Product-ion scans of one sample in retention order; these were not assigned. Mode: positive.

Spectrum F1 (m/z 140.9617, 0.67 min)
[55.9451: 473, 58.9976: 285, 71.9399: 280, 77.0080: 179, 82.0135: 414, 100.0240: 1000, 112.9665: 50, 117.9454: 77, 118.0346: 282, 135.9560: 32]

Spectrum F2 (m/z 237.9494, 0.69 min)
[116.9879: 142, 134.9985: 317, 135.0437: 107, 135.9995: 199, 144.9830: 390, 145.9839: 335, 158.9989: 116, 162.9937: 852, 163.9945: 622, 170.9988: 156, 172.9775: 96, 173.9790: 501, 176.9535: 122, 177.0091: 336, 186.9392: 116, 186.9939: 103, 189.0092: 361, 190.9885: 200, 191.9895: 1000, 205.0043: 304, 214.9891: 186, 232.9991: 217]

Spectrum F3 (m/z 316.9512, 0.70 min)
[162.0672: 134, 178.0622: 93, 190.0621: 560, 191.0331: 78, 192.9866: 81, 193.0855: 413, 200.9727: 71, 201.9736: 121, 202.9711: 115, 203.9720: 119, 206.0571: 150, 218.9833: 100, 219.9851: 166, 220.9817: 183, 221.0808: 1000, 221.9830: 195, 243.9110: 98, 261.9217: 201, 262.9183: 175, 271.9062: 129, 272.9031: 188, 290.9140: 110]

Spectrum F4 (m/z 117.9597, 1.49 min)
[58.0649: 1000, 59.0727: 665, 59.9300: 35, 76.9327: 77, 94.9433: 37]

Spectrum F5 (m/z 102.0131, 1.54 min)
[56.9649: 1000, 60.9578: 41, 78.9972: 45, 97.0079: 36]

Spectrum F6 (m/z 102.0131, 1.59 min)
[56.9649: 1000, 60.9578: 42, 78.9972: 40, 79.0180: 34, 97.0079: 33]

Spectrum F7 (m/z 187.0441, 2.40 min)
[55.9341: 1000, 56.9420: 56, 71.9289: 32, 72.9368: 312, 73.9446: 61, 88.0212: 62, 90.9473: 490, 96.9606: 35, 100.9564: 47, 105.9344: 33, 107.9500: 43, 113.9633: 227, 118.9423: 88, 118.9670: 37, 128.9504: 62, 135.9450: 42]

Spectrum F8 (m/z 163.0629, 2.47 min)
[80.9447: 328, 89.0383: 37, 91.0538: 78, 98.9553: 465, 116.9658: 1000, 139.9819: 90]

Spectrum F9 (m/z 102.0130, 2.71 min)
[56.9645: 1000, 79.0175: 38]

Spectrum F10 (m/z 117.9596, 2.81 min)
[58.0649: 1000, 59.0727: 666, 59.9300: 32, 76.9326: 71, 94.9432: 39]

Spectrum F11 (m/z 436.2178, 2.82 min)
[137.0595: 250, 149.0231: 1000, 162.1360: 71, 181.0502: 75, 182.8299: 67, 211.0963: 151]

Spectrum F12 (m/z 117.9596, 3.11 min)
[58.0649: 1000, 59.0727: 650, 76.9326: 65, 94.9432: 34]

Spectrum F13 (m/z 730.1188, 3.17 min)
[91.0549: 49, 119.0506: 118, 147.0461: 1000, 191.9889: 38, 199.9790: 89, 218.9777: 79, 219.9836: 51, 227.9755: 34, 233.9641: 31, 235.9790: 42, 253.9871: 31, 256.0216: 37, 259.9804: 157, 260.0148: 34, 271.9802: 42, 287.0042: 75, 302.0268: 53, 305.0136: 39, 312.0103: 50, 317.9868: 100, 338.0267: 83, 366.0426: 80]

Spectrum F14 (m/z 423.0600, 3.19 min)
[119.0487: 122, 124.9907: 77, 143.0011: 204, 147.0436: 1000, 161.0116: 148, 168.9805: 156, 185.0118: 107, 186.9910: 199, 195.0328: 115, 203.0216: 44, 205.0015: 64, 213.0433: 225, 221.0120: 412, 239.0226: 825, 257.0331: 417, 271.0280: 44, 289.0389: 96, 291.0154: 34, 307.0489: 88, 315.0179: 127, 331.0512: 62, 333.0279: 51]

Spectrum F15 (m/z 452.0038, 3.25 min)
[85.0281: 44, 133.0279: 91, 137.0230: 1000, 137.0594: 999, 149.0593: 104, 154.0859: 644, 163.0385: 41, 205.9664: 103, 234.9679: 36, 251.9712: 87, 269.9823: 45, 281.1179: 42, 290.1025: 139, 303.9686: 46, 387.2202: 36]

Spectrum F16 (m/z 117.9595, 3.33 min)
[58.0652: 1000, 59.0730: 655, 76.9330: 65, 94.9437: 33]

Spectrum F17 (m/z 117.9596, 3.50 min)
[58.0649: 1000, 59.0727: 664, 76.9326: 55]

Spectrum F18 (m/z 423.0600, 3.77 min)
[119.0486: 99, 124.9906: 107, 143.0013: 223, 147.0437: 1000, 161.0125: 104, 168.9798: 68, 170.9964: 65, 185.0118: 155, 186.9913: 85, 195.0323: 84, 203.0014: 120, 213.0066: 42, 213.0423: 56, 221.0121: 537, 239.0226: 331, 257.0339: 45, 271.0282: 78, 289.0378: 55, 303.0538: 40, 307.0487: 55, 315.0173: 63, 331.0486: 126]

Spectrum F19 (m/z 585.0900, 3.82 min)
[119.0489: 49, 147.0438: 1000, 148.0468: 52, 200.9835: 43, 218.9740: 44, 260.9828: 35, 265.0016: 33, 287.0005: 159, 305.0106: 113, 314.9939: 40, 333.0078: 38, 357.0058: 35, 375.0171: 83, 393.0271: 55, 411.0388: 54]

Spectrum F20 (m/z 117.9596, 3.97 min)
[58.0652: 1000, 59.0731: 648, 76.9331: 63, 94.9438: 34]

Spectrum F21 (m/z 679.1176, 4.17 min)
[140.0679: 49, 343.0111: 87, 361.0223: 117, 367.0125: 102, 373.0218: 45, 385.0226: 613, 397.0221: 70, 403.0333: 1000, 415.0335: 212, 421.0428: 122, 427.0341: 85, 433.0436: 340, 441.0498: 31, 445.0424: 47, 451.0496: 39, 487.0540: 85, 505.0635: 72, 513.0674: 55, 531.0807: 72, 549.0920: 60]

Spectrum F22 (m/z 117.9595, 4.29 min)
[58.0649: 1000, 59.0727: 663]

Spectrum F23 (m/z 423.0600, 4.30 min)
[141.0229: 64, 143.0021: 114, 147.0446: 295, 168.9819: 53, 169.0181: 120, 170.9977: 76, 177.0233: 152, 185.0130: 147, 187.0287: 62, 189.0082: 50, 194.9976: 176, 195.0340: 292, 203.0024: 170, 203.0236: 201, 213.0085: 188, 213.0447: 95, 221.0136: 1000, 231.0192: 176, 239.0243: 572, 257.0350: 87, 315.0192: 46, 317.0351: 87]

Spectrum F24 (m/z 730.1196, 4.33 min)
[119.0506: 94, 147.0461: 1000, 183.9841: 47, 191.9893: 78, 199.9794: 48, 218.9776: 75, 219.9838: 61, 227.9724: 42, 233.9649: 45, 259.9803: 107, 271.9811: 78, 284.0183: 45, 287.0052: 132, 302.0289: 68, 312.0110: 55, 317.9878: 85, 320.0390: 57, 330.0217: 61, 366.0445: 237, 374.0150: 69, 375.0190: 46, 393.0323: 81]

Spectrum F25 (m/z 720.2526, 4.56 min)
[85.0294: 242, 93.0709: 58, 97.0295: 93, 121.0663: 164, 127.0405: 75, 133.0666: 78, 145.0516: 41, 149.0616: 557, 161.0619: 206, 165.0573: 35, 167.0726: 81, 177.0573: 159, 181.0604: 31, 181.0885: 1000, 191.0729: 82, 193.0885: 149, 197.0833: 102, 209.0594: 32, 209.0839: 840]

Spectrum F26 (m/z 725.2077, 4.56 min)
[104.8914: 32, 121.0664: 48, 149.0619: 97, 161.0613: 83, 165.9424: 35, 181.0888: 161, 185.0589: 62, 193.0878: 44, 209.0843: 115, 215.0714: 526, 231.0672: 73, 232.0747: 477, 233.0808: 34, 394.1298: 1000, 395.1383: 99, 573.1989: 49]

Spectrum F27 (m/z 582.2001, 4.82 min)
[167.0694: 73, 229.0860: 146, 263.1064: 59, 291.1014: 147, 308.1044: 48, 319.0959: 78, 323.1279: 91, 325.1068: 73, 336.0990: 35, 337.1066: 47, 350.1139: 37, 351.1223: 99, 352.1334: 37, 353.1021: 52, 368.1252: 242, 383.1489: 1000]

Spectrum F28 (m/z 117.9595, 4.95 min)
[58.0649: 1000, 59.0727: 668, 76.9326: 36, 95.0487: 48]

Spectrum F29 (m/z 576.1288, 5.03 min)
[137.0592: 46, 140.0679: 33, 175.0747: 31, 208.9891: 87, 219.1014: 55, 234.9887: 45, 248.0123: 30, 250.9998: 111, 262.9997: 65, 277.0150: 36, 339.0304: 66, 347.0207: 32, 353.0314: 1000, 354.0540: 192, 364.0233: 76, 369.0428: 53, 379.0477: 73, 384.0666: 30, 391.0461: 30, 409.0590: 102]

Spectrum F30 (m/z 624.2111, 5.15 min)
[229.0857: 125, 263.1060: 51, 291.1016: 116, 308.1039: 39, 319.0957: 65, 323.1272: 81, 336.0989: 51, 351.1220: 111, 353.1017: 43, 368.1248: 219, 383.1487: 1000]

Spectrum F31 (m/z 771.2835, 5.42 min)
[93.0943: 30, 137.0591: 44, 177.0550: 110, 185.0415: 91, 189.0516: 176, 193.0499: 57, 216.0777: 64, 372.6600: 65, 395.1324: 96, 412.1489: 86, 413.1576: 1000, 561.2074: 99, 573.1970: 145, 574.2018: 228, 575.2003: 86, 591.2055: 72, 667.5009: 60, 771.2816: 678]

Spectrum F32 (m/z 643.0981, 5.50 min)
[325.9878: 76, 341.9827: 408, 342.9898: 564, 343.9975: 101, 359.9926: 1000, 361.0005: 121, 366.9897: 61, 379.9978: 163, 383.9931: 518, 385.0009: 86, 394.0138: 77, 394.9850: 109, 395.9928: 322, 397.0010: 104, 398.0089: 97, 407.9929: 110, 409.0003: 62, 410.0096: 76, 423.9887: 106, 426.0042: 62, 441.9989: 68, 456.0137: 61]

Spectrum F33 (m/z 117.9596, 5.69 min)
[58.0653: 1000, 59.0731: 662, 76.9332: 37]

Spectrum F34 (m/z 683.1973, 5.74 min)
[145.0284: 159, 177.0547: 1000, 219.0655: 181, 251.0916: 116, 283.0607: 30, 295.0605: 36, 313.0708: 643]

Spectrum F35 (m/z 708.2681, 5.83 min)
[137.0615: 150, 149.0616: 78, 167.0726: 457, 175.0779: 53, 177.0572: 96, 181.0882: 83, 187.0780: 66, 191.0730: 110, 197.0835: 54, 209.0832: 52, 213.0943: 272, 215.1103: 72, 225.0944: 63, 231.1053: 82, 243.1051: 265, 273.1167: 132, 355.1229: 78, 367.1555: 58, 384.1633: 115, 397.1703: 134, 409.1710: 110, 427.1818: 1000]

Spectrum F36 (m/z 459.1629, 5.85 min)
[159.0415: 1000, 189.0525: 141, 204.0760: 132, 411.1433: 115, 426.1670: 117]

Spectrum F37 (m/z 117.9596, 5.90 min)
[58.0649: 1000, 59.0727: 669, 76.9326: 34]

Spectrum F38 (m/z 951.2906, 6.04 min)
[119.0490: 39, 133.0283: 218, 134.0317: 47, 147.0441: 44, 149.0595: 94, 161.0596: 41, 165.0547: 98, 175.0392: 208, 176.0424: 61, 177.0548: 214, 178.0580: 72, 201.0546: 190, 202.0581: 54, 261.0550: 38, 271.0603: 76, 283.0615: 40, 293.0804: 53, 295.0606: 60, 313.0712: 1000, 314.0746: 566, 325.1073: 313, 326.1107: 182]

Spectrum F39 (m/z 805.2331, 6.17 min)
[119.0491: 39, 133.0284: 301, 137.0598: 46, 145.0285: 48, 147.0441: 60, 149.0597: 85, 150.0676: 45, 161.0598: 45, 165.0548: 101, 175.0392: 227, 177.0548: 236, 201.0547: 171, 233.0600: 42, 261.0546: 44, 271.0602: 55, 283.0608: 75, 293.0816: 45, 295.0606: 67, 313.0708: 1000, 325.1069: 279, 337.0694: 40, 379.0811: 38]

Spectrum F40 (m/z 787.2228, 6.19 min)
[119.0485: 48, 133.0280: 307, 137.0593: 52, 147.0436: 89, 149.0592: 98, 150.0667: 52, 161.0594: 53, 165.0542: 107, 175.0386: 250, 177.0544: 200, 201.0541: 173, 233.0607: 59, 261.0525: 44, 271.0598: 52, 283.0600: 57, 292.0731: 45, 293.0805: 41, 295.0598: 53, 307.0985: 33, 313.0706: 1000, 325.1064: 274, 379.0828: 36]

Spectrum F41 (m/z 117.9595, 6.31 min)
[58.0652: 1000, 59.0731: 659, 76.9331: 35]

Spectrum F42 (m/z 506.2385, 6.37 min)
[123.0445: 63, 167.0709: 226, 217.0874: 185, 229.0877: 107, 247.0978: 89, 263.1093: 113, 279.1040: 195, 291.1042: 177, 307.0973: 113, 308.1080: 54, 311.1317: 45, 315.0872: 59, 319.0967: 61, 323.1309: 94, 330.1118: 136, 336.0989: 80, 339.1246: 167, 343.1195: 47, 351.1253: 167, 368.1283: 175, 371.1497: 56, 383.1513: 1000]

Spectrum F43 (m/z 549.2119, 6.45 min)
[107.0490: 32, 137.0592: 242, 161.0588: 58, 167.0695: 216, 175.0748: 35, 177.0545: 40, 181.0862: 34, 189.0909: 40, 191.0697: 63, 199.0744: 33, 241.0859: 36, 270.0890: 33, 271.0599: 1000, 283.0971: 38, 295.0970: 71, 315.1001: 47, 320.1013: 39, 335.1279: 43, 347.1266: 71, 445.1253: 35, 460.1504: 80, 478.1619: 71]

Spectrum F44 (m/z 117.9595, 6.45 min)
[58.0649: 1000, 59.0727: 666, 76.9327: 41]

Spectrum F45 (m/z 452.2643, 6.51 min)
[133.0647: 62, 137.0596: 1000, 151.0753: 37, 163.0751: 39, 165.0910: 34, 166.0625: 76, 177.0912: 55, 181.0861: 687, 189.0909: 56, 203.1068: 83, 207.1017: 117, 247.1333: 39, 340.1676: 34, 356.1627: 97]

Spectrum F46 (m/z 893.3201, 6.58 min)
[137.0598: 96, 175.0370: 397, 177.0543: 161, 205.0474: 405, 374.7471: 88, 452.5445: 104, 453.1520: 140, 483.1627: 119, 500.1633: 104, 513.1742: 1000, 546.6839: 94, 639.3092: 117, 829.6046: 97, 887.1528: 94, 893.3209: 322]

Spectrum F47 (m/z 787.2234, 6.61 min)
[133.0283: 282, 137.0590: 33, 149.0595: 33, 165.0544: 54, 167.0713: 36, 177.0544: 110, 184.0728: 50, 191.0702: 251, 205.0493: 471, 207.0651: 77, 263.0710: 55, 283.0589: 104, 295.0602: 96, 307.0982: 38, 313.0706: 1000, 323.0884: 37, 325.1084: 54, 337.0690: 74, 351.0858: 95, 355.1177: 138, 366.0400: 32, 415.1012: 44]

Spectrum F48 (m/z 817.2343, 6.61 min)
[124.9678: 45, 133.0289: 211, 167.0720: 85, 175.0397: 65, 177.0545: 137, 191.0712: 225, 205.0506: 600, 207.0661: 146, 283.0630: 182, 295.0615: 150, 304.0229: 85, 313.0732: 1000, 337.0757: 84, 355.1202: 220, 379.0789: 91, 412.1513: 77, 447.1118: 118, 548.7496: 66, 674.3234: 76]

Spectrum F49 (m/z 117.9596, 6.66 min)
[58.0649: 1000, 59.0727: 668, 76.9327: 39]

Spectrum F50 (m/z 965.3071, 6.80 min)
[145.0285: 75, 167.0704: 1000, 177.0549: 482, 181.0865: 30, 193.0860: 46, 271.0605: 47, 313.0710: 641]

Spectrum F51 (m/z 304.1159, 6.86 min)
[85.0644: 31, 136.1122: 51, 162.8770: 60, 180.8881: 247, 190.8725: 110, 199.9954: 1000, 201.0029: 96, 208.8831: 670, 226.8938: 209, 229.0348: 421, 246.0386: 46]

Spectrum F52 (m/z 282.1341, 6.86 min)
[95.0366: 56, 123.0315: 129, 134.0965: 34, 151.0265: 168, 168.0294: 42, 179.0215: 1000, 196.0606: 95]

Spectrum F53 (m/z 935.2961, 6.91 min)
[137.0595: 746, 145.0283: 133, 177.0546: 1000, 271.0597: 55, 295.0598: 35, 313.0702: 877]

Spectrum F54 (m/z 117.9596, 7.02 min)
[58.0649: 1000, 59.0727: 651, 76.9326: 35]

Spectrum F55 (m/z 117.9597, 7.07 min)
[58.0652: 1000, 59.0731: 655, 76.9331: 38]

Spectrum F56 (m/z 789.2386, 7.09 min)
[137.0596: 876, 145.0285: 197, 177.0547: 1000, 201.0553: 61, 257.0710: 34, 266.0902: 33, 271.0605: 79, 283.0593: 42, 293.0791: 36, 294.0841: 35, 305.0826: 76, 306.0835: 68, 307.0951: 82, 308.1005: 47, 309.1079: 35, 313.0709: 873, 313.1117: 43, 314.0743: 164, 315.0771: 52, 325.1074: 49, 337.1075: 41, 338.1111: 49]

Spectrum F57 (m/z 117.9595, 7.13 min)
[58.0649: 1000, 59.0727: 676, 76.9326: 35]

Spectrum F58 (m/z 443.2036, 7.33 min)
[77.9297: 53, 111.0424: 50, 116.9014: 45, 159.0417: 120, 189.0531: 828, 204.0758: 55, 413.1582: 51, 427.8213: 59, 428.1824: 171, 443.2072: 1000]

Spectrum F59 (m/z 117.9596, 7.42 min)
[58.0649: 1000, 59.0727: 674, 76.9326: 33]

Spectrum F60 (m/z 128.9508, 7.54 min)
[55.9342: 147, 67.0548: 52, 69.0443: 1000, 69.9334: 278, 70.9415: 90, 87.9444: 72, 105.9547: 151]

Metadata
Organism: Piper nigrum
Preparation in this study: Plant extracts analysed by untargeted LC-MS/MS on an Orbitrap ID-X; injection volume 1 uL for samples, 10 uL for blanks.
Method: Orbitrap ID-X, LC-MS/MS
Study: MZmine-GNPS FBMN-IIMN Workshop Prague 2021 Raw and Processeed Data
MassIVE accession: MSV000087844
